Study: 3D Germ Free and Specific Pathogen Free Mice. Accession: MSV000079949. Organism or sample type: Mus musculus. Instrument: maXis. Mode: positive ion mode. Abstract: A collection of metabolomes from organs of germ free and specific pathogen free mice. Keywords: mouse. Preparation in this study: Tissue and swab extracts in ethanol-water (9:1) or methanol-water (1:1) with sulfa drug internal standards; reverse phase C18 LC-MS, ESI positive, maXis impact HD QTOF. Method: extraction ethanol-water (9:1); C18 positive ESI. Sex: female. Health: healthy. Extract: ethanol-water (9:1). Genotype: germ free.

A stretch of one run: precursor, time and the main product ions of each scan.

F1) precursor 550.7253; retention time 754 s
  Ion m/z rel_int %
 158.9924        15
 161.0419        15
 176.1069        19
 200.9835        16
 347.2964        14
 413.3405        16
 483.0655        14
 483.2578        15
 547.5362        15
 550.7281       100

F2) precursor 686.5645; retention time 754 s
  Ion m/z rel_int %
 241.1149        68
 257.1159        56
 283.3082        42
 288.9915        44
 293.2314        50
 577.4715        58
 591.1118        44
 683.6415        59
 684.6500        57
 686.5696       100

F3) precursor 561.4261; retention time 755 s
  Ion m/z rel_int %
 153.0506        18
 153.1244        18
 176.0971        23
 217.0035        19
 256.0983        17
 515.4124        53
 559.4812        85
 559.5512        33
 559.6176       100
 561.4319        86

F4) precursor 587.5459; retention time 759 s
  Ion m/z rel_int %
  90.9786        15
 150.9809        16
 177.0124        19
 286.8240        17
 454.1848        17
 459.3297        17
 561.2334        16
 584.7335        15
 585.5399        25
 587.5478       100

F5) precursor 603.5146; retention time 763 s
  Ion m/z rel_int %
 106.9690        24
 119.1573        22
 176.1039        22
 203.0967        22
 216.9576        28
 223.1397        22
 232.9440        22
 326.3604        24
 601.6168        29
 603.5146       100

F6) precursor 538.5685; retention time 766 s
  Ion m/z rel_int %
 121.0768        10
 252.2887        10
 264.2918       100
 265.2947        12
 282.3035        38
 283.3070        13
 311.3219        26
 330.8664        10
 385.2467        10
 439.3180        10

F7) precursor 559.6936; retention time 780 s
  Ion m/z rel_int %
  96.9546        19
 153.1078        20
 161.0761        19
 227.0260        27
 316.2786        20
 330.9522        26
 417.3955        22
 479.1400        23
 557.6789        26
 559.6920       100

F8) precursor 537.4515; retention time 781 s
  Ion m/z rel_int %
 124.1031         1
 135.0208         1
 281.3217         2
 286.8751         1
 362.9585         1
 363.8301         2
 424.9327         1
 461.9348         1
 535.3785         1
 537.4510       100

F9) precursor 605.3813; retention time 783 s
  Ion m/z rel_int %
  87.0462        11
 115.0237         9
 121.1033        10
 369.2031         9
 479.5419        11
 537.3924       100
 538.4037        32
 539.1160        10
 539.3921        21
 603.4044        54

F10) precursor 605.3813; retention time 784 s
  Ion m/z rel_int %
 157.1492        10
 233.0237         9
 254.9456         7
 370.2080        10
 493.3341         8
 537.3944       100
 538.3903        40
 539.3979        22
 580.3969         8
 603.3975        21

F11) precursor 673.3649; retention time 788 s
  Ion m/z rel_int %
 207.1428         6
 378.7750         6
 537.3923       100
 538.3956        21
 538.4975         7
 539.3956        23
 540.4136         9
 567.4062         7
 670.4277         9
 670.9540         7

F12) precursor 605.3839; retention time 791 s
  Ion m/z rel_int %
  90.9847         7
 128.9511        10
 132.1010         8
 243.0032         7
 499.0923         9
 537.3942       100
 537.4601         8
 538.3979        49
 539.3960        14
 603.4035        17

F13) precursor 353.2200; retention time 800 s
  Ion m/z rel_int %
 124.0869        24
 131.0747        11
 148.0858       100
 150.1003        11
 173.1048        15
 213.1075        14
 230.1384        50
 231.1471        15
 238.0978        15
 254.1407        20
